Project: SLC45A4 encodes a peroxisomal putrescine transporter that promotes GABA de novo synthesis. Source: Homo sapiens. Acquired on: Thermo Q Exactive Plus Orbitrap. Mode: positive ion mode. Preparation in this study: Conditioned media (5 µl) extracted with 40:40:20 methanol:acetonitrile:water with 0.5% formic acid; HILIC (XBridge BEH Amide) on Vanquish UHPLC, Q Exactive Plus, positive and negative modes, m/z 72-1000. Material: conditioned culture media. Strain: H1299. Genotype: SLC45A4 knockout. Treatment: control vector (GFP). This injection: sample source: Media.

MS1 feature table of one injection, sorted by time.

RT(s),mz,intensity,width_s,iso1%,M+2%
454,138.066,4.5e4,93,-,-
454,205.147,4.3e4,6,-,-
454,153.077,4.3e4,8,-,-
455,420.280,9.4e4,32,-,-
455,253.045,7.0e4,119,-,-
455,389.258,5.3e4,60,-,-
455,438.379,5.3e4,147,-,-
455,102.075,5.2e4,13,-,-
455,101.060,4.5e4,115,-,-
456,355.233,4.1e4,31,-,-
456,96.056,4.3e4,16,-,-
456,350.045,4.1e4,6,-,-
457,301.213,4.2e4,3,-,-
457,82.053,4.9e4,185,-,-
457,139.050,1.3e5,2,-,-
458,326.217,4.4e4,11,-,-
458,610.933,4.3e4,3,-,-
459,195.149,4.3e4,10,-,-
461,302.197,4.2e4,40,-,-
462,394.353,4.5e4,56,-,-
462,244.094,1.9e5,128,-,-
463,225.149,4.6e4,8,-,-
464,160.062,4.8e4,96,-,-
464,393.265,4.3e4,16,-,-
464,288.290,2.0e5,543,-,-
465,459.304,4.6e4,45,-,-
465,168.077,4.3e4,16,-,-
469,116.035,7.9e4,22,-,-
469,203.092,4.1e4,47,-,-
469,155.043,2.1e5,21,-,-
470,296.101,5.7e4,88,-,-
470,157.050,5.0e4,118,-,-
470,550.912,4.4e4,6,-,-
471,591.938,1.1e5,5,30,-
471,574.912,9.0e4,4,-,-
471,276.950,7.0e4,20,-,-
471,610.933,4.9e4,5,-,-
472,134.064,1.4e5,24,-,-
473,87.056,2.1e5,29,-,-
477,225.052,1.6e5,115,-,-
479,280.092,4.1e4,7,-,-
481,242.079,2.1e5,125,-,-
481,270.279,4.3e4,34,-,-
483,230.989,1.2e5,59,-,-
485,209.173,4.4e4,53,-,-
487,269.016,1.4e5,55,-,-
487,182.123,1.1e5,12,-,-
488,163.983,4.8e4,47,-,-
489,254.005,1.8e5,70,-,-
489,233.005,5.4e4,52,-,-
491,222.149,4.2e4,96,-,-
492,232.023,6.4e4,52,-,-
493,610.933,4.8e4,4,-,-
495,169.170,4.3e4,55,-,-
495,197.968,4.6e4,72,-,-
497,591.938,1.5e5,2,-,-
497,574.912,1.2e5,2,-,-
497,610.933,9.6e4,2,-,-
497,481.317,5.0e4,39,-,-
497,496.304,4.5e4,10,-,-
497,159.970,4.3e4,5,-,-
497,284.814,5.1e4,22,-,-
497,163.907,5.1e4,98,-,-
497,694.423,4.3e4,14,-,-
497,628.885,4.1e4,5,-,-
498,564.360,5.2e4,77,-,-
498,185.165,5.2e4,170,-,-
498,226.165,4.7e4,21,-,-
499,232.047,4.6e4,69,-,-
499,680.442,5.3e4,84,-,-
500,395.239,4.2e4,10,-,-
500,130.159,1.2e5,398,-,-
500,610.933,5.2e4,3,-,-
502,584.357,8.0e4,24,-,-
502,606.370,7.7e4,24,-,-
502,540.331,7.0e4,18,55,-
502,628.383,6.3e4,24,60,-
503,266.174,4.1e4,29,-,-
503,650.396,6.5e4,15,-,-
503,672.409,5.2e4,13,-,-
503,562.344,8.5e4,22,-,-
503,318.264,5.2e4,263,-,-
503,309.218,4.9e4,124,-,-
503,322.213,4.7e4,47,-,-
504,205.033,5.6e4,149,-,-
504,584.859,5.1e4,13,-,-
504,188.092,4.1e4,15,-,-
505,518.318,8.2e4,44,-,-
505,606.872,5.0e4,13,-,-
506,110.072,8.9e4,133,-,-
506,323.197,4.4e4,32,-,-
506,399.178,4.2e4,13,-,-
506,451.289,4.2e4,17,-,-
506,319.040,8.7e4,10,-,-
506,574.912,5.9e4,5,-,-
506,433.284,4.1e4,16,-,-
507,275.110,5.0e4,107,-,-
508,230.175,4.1e4,41,-,-
510,228.983,4.2e4,22,-,-
510,159.970,4.4e4,49,-,-
512,202.144,4.6e4,25,-,-
513,123.081,4.1e4,4,-,-
514,138.030,4.5e4,78,-,-
515,158.137,2.1e5,163,-,-
515,186.953,4.5e4,38,-,-
516,184.046,4.6e4,52,-,-
517,176.997,1.3e5,63,-,-
517,610.933,5.1e4,8,-,-
517,200.968,5.0e4,92,-,-
518,134.118,4.7e4,69,-,-
519,446.260,4.1e4,35,-,-
519,184.889,1.0e5,95,-,-
520,200.034,5.1e4,34,-,-
520,239.978,5.6e4,76,-,-
521,144.928,6.5e4,68,-,-
521,115.123,6.5e4,142,-,-
522,225.073,6.7e4,87,-,-
522,188.092,4.3e4,33,-,-
523,217.106,1.1e5,5,-,-
523,208.935,7.1e4,90,-,-
524,365.106,4.1e4,20,-,-
524,93.022,5.0e4,84,-,-
524,146.165,1.1e5,56,-,-
525,203.223,1.3e5,29,-,-
525,155.076,5.7e4,413,-,-
525,87.067,5.3e4,71,-,-
525,196.155,4.3e4,67,-,-
525,399.178,5.6e4,17,-,-
525,140.057,5.0e4,37,-,-
526,131.054,6.8e4,7,-,-
526,313.932,9.7e4,9,-,-
526,291.950,1.0e5,7,-,-
526,361.060,6.8e4,5,-,-
526,171.077,5.8e4,8,-,-
526,127.123,4.2e4,35,-,-
527,219.110,1.9e5,64,-,-
527,214.006,1.4e5,7,-,-
527,180.049,4.6e4,10,-,-
527,199.039,4.3e4,57,-,-
527,372.260,4.1e4,45,-,-
527,150.065,7.2e4,7,-,-
527,252.171,7.0e4,29,-,-
527,111.017,5.9e4,74,-,-
527,370.244,4.8e4,48,-,-
527,628.383,4.1e4,7,-,-
529,117.030,5.1e4,101,-,-
529,116.090,5.5e4,133,-,-
529,178.881,5.1e4,88,-,-
529,204.994,4.3e4,79,-,-
530,574.912,1.0e5,4,-,-
530,550.912,5.9e4,3,-,-
530,592.940,5.6e4,3,-,-
530,119.086,4.2e4,20,-,-
531,305.146,5.2e4,54,-,-
531,153.077,4.2e4,16,-,-
532,265.177,1.4e5,76,-,-
532,166.052,4.7e4,56,-,-
532,150.113,4.1e4,51,-,-
533,650.396,4.8e4,4,-,-
534,217.107,1.2e5,12,-,-
534,119.086,4.5e4,1,-,-
536,591.938,1.5e5,4,-,-
536,550.911,5.0e4,3,-,-
537,241.050,2.0e5,62,-,-
537,217.107,1.2e5,8,-,-
537,178.009,1.2e5,16,-,-
540,610.932,4.7e4,8,-,-
540,167.049,6.4e4,66,-,-
542,355.012,4.3e4,4,-,-
543,481.317,4.6e4,24,-,-
544,550.912,4.2e4,4,-,-
545,206.078,5.1e4,67,-,-
546,222.005,1.6e5,65,-,-
546,262.982,8.7e4,34,-,-
547,180.979,5.4e4,58,-,-
547,267.144,5.0e4,81,-,-
548,119.086,4.2e4,4,-,-
549,280.954,9.0e4,70,-,-
549,75.101,4.5e4,64,-,-
551,186.996,6.9e4,71,-,-
552,574.912,4.2e4,3,-,-
552,610.933,4.6e4,3,-,-
557,262.113,4.3e4,21,-,-
559,178.023,6.8e4,79,-,-
559,182.139,4.4e4,110,-,-
561,399.178,6.0e4,34,-,-
561,123.085,5.4e4,57,-,-
562,178.073,4.5e4,77,-,-
562,114.067,4.6e4,59,-,-
563,189.074,1.7e5,65,-,-
563,140.986,4.1e4,66,-,-
563,298.150,5.9e4,26,-,-
563,338.108,5.3e4,114,-,-
564,199.999,1.0e5,15,-,-
564,342.177,4.8e4,16,-,-
564,241.148,4.2e4,22,-,-
564,153.103,5.1e4,378,-,-
565,111.056,2.3e5,243,-,-
565,84.056,6.6e4,828,-,-
565,108.056,5.9e4,120,-,-
